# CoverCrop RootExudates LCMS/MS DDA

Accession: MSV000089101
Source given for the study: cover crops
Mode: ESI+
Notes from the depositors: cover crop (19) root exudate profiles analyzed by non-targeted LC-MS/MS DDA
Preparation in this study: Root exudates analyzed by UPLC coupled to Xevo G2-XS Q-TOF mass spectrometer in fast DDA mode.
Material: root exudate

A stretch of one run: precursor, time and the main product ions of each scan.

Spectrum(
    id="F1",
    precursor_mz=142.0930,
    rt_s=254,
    msms=[(53.0391, 65), (55.0553, 31), (55.0599, 31), (60.0441, 177), (60.9773, 29), (60.9848, 34), (60.9889, 41), (77.0427, 47), (83.0837, 95), (90.0415, 36), (100.0370, 113), (100.1113, 54), (100.1181, 29), (103.0546, 47), (115.0575, 519), (116.0482, 38), (116.0595, 105), (116.0714, 39), (127.0544, 422), (128.0623, 1000)]
)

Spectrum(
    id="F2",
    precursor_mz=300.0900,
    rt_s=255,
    msms=[(74.0715, 68), (83.0851, 59), (97.0195, 106), (97.0665, 108), (100.0748, 74), (107.0499, 72), (109.0383, 70), (109.0989, 102), (110.0684, 62), (111.0798, 74), (114.0919, 1000), (119.0838, 115), (123.0835, 59), (128.0673, 146), (137.0276, 72), (144.1221, 81), (147.1209, 106), (152.0784, 93), (160.0967, 68), (170.1159, 76), (174.0989, 70), (178.0310, 61), (184.1288, 62), (193.0454, 72), (200.1105, 98), (204.0773, 104), (215.1377, 78), (222.1408, 78), (227.1877, 121), (231.1474, 74), (244.0849, 62), (244.0929, 105), (264.1877, 74), (272.1003, 62), (285.1385, 72), (293.1668, 91)]
)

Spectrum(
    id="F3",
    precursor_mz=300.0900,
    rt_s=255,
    msms=[(84.0809, 115), (105.0691, 196), (108.0894, 150), (111.0414, 107), (111.0821, 127), (112.0769, 121), (114.0897, 1000), (114.0982, 409), (115.0897, 178), (121.0613, 121), (121.0992, 132), (123.0773, 109), (129.0706, 109), (130.1221, 173), (134.0589, 115), (134.1273, 141), (147.1040, 242), (152.1130, 130), (155.1260, 132), (157.0553, 104), (158.1001, 104), (163.1165, 233), (180.1045, 115), (182.1559, 118), (209.1122, 173), (212.1512, 115), (213.2104, 179), (215.0561, 115), (222.1106, 115), (222.1596, 130), (228.1770, 115), (254.2055, 176), (256.1306, 130), (256.1443, 173), (282.1617, 239), (282.2173, 107)]
)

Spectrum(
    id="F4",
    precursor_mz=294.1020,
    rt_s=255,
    msms=[(93.0703, 155), (110.1024, 195), (112.0421, 661), (114.0904, 135), (121.0992, 227), (132.0408, 158), (135.0510, 138), (143.0853, 204), (145.1050, 138), (149.0932, 178), (151.0757, 256), (152.0754, 175), (154.0495, 1000), (157.0651, 135), (169.0885, 155), (175.0805, 414), (175.1195, 240), (177.0878, 325), (178.1587, 132), (179.1325, 141), (188.1113, 167), (194.0703, 144), (199.1566, 172), (202.0924, 155), (202.1125, 141), (207.1178, 170), (208.1346, 194), (213.0913, 167), (220.1045, 150), (231.0948, 221), (234.1475, 711), (248.1736, 132), (250.0855, 141), (250.1474, 189), (252.1263, 178), (277.1957, 197)]
)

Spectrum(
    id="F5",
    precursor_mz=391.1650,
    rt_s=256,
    msms=[(204.9836, 68), (333.1892, 1000), (334.1955, 44)]
)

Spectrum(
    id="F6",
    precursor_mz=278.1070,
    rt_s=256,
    msms=[(82.0666, 27), (91.0525, 21), (105.0700, 25), (107.0895, 24), (109.1012, 83), (110.0605, 67), (121.0954, 22), (122.0661, 39), (124.0730, 22), (124.0820, 21), (124.1088, 31), (125.0240, 77), (133.0983, 22), (134.0955, 32), (135.0780, 37), (135.0857, 23), (148.1129, 23), (149.0961, 47), (152.1075, 210), (159.0824, 25), (161.0954, 37), (162.0943, 55), (164.1085, 25), (176.1087, 102), (177.0929, 123), (178.1252, 26), (180.0988, 74), (180.1075, 73), (186.1242, 21), (194.1219, 30), (201.0461, 1000), (204.1007, 115), (206.1581, 25), (232.1346, 47), (233.1155, 25), (250.1475, 36)]
)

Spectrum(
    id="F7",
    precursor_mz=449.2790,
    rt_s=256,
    msms=[(105.0710, 140), (119.0869, 143), (155.0777, 200), (190.1211, 143), (192.0511, 131), (192.1606, 216), (201.1157, 143), (206.0872, 137), (261.1291, 316), (263.1256, 176), (286.1476, 134), (288.1273, 152), (324.1161, 158), (333.1556, 164), (350.1990, 194), (391.1851, 1000), (391.2018, 606), (392.1970, 185), (403.2514, 151), (403.2681, 148), (404.2556, 149), (405.1709, 194), (414.2422, 131), (431.2183, 200), (432.2589, 188), (432.3061, 213)]
)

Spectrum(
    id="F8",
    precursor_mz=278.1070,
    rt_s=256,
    msms=[(79.0592, 28), (83.0150, 36), (93.0708, 45), (95.0871, 32), (107.0861, 50), (109.1023, 141), (110.0625, 54), (120.0833, 40), (121.0656, 32), (121.1035, 40), (124.0751, 65), (124.1152, 37), (125.0244, 92), (129.0795, 30), (131.0854, 56), (133.1005, 28), (135.0814, 100), (136.1131, 37), (137.0616, 48), (149.0966, 40), (152.1061, 217), (162.0920, 106), (164.1061, 39), (173.0486, 28), (176.1093, 129), (177.0897, 78), (179.1081, 32), (180.1011, 122), (180.1109, 51), (194.1154, 29), (201.0467, 1000), (204.1038, 126), (214.1241, 28), (222.1174, 40), (232.1386, 35), (242.1178, 36)]
)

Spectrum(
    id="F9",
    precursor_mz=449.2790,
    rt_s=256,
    msms=[(91.0457, 101), (109.0584, 290), (114.0953, 130), (133.0654, 121), (150.0874, 104), (178.1291, 104), (191.1239, 206), (192.1567, 281), (210.1242, 107), (214.0237, 118), (217.1051, 150), (220.1484, 101), (234.1456, 130), (242.1403, 189), (251.1618, 217), (262.1159, 107), (274.1057, 144), (285.1774, 261), (286.1714, 110), (295.1047, 107), (300.1224, 124), (316.1715, 121), (322.2016, 121), (325.1972, 110), (329.1953, 138), (331.0662, 130), (360.0600, 121), (360.0856, 268), (377.2334, 115), (391.1935, 1000), (405.1633, 197), (405.1862, 214), (405.2224, 194), (414.2545, 134), (415.2867, 144), (431.2076, 144)]
)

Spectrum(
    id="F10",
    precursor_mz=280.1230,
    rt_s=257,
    msms=[(79.0534, 27), (105.0702, 71), (120.0808, 1000), (121.0854, 55), (133.1013, 287), (145.0890, 34), (158.0978, 29), (159.1063, 83), (174.1287, 244), (220.1335, 473), (221.1354, 36), (238.1445, 145)]
)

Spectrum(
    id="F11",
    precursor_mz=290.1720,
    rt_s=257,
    msms=[(115.0547, 69), (122.1069, 61), (132.0804, 61), (132.0934, 63), (135.0803, 64), (136.0759, 51), (139.0781, 67), (144.0430, 62), (144.0820, 55), (145.0906, 530), (146.0971, 170), (148.1133, 90), (149.0184, 69), (161.0653, 66), (170.1040, 54), (172.1108, 130), (176.1061, 51), (178.0874, 126), (189.1573, 73), (190.1260, 131), (191.1284, 71), (202.1266, 100), (202.1584, 76), (206.1168, 188), (208.1337, 218), (216.1374, 232), (217.1134, 52), (220.1345, 274), (221.1382, 120), (227.1867, 51), (230.1534, 61), (235.1169, 79), (245.1124, 57), (248.1662, 77), (272.2036, 1000), (273.2055, 185)]
)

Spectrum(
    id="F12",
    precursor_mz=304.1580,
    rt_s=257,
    msms=[(96.0836, 124), (97.0304, 41), (105.0700, 136), (106.0768, 73), (128.0630, 109), (130.1019, 53), (131.0510, 101), (142.0739, 59), (143.0877, 318), (145.0662, 211), (145.1036, 43), (146.0972, 45), (149.0215, 38), (149.0612, 1000), (149.0951, 39), (150.0641, 71), (158.0982, 44), (160.0717, 74), (174.0904, 44), (175.1574, 74), (187.0819, 123), (190.0999, 46), (194.1172, 43), (199.1462, 38), (204.0998, 686), (204.1147, 90), (218.1240, 105), (218.1590, 38), (222.1164, 182), (222.1497, 45), (223.1620, 50), (242.1609, 45), (244.1282, 47), (259.1492, 38), (263.1859, 41), (304.1571, 44)]
)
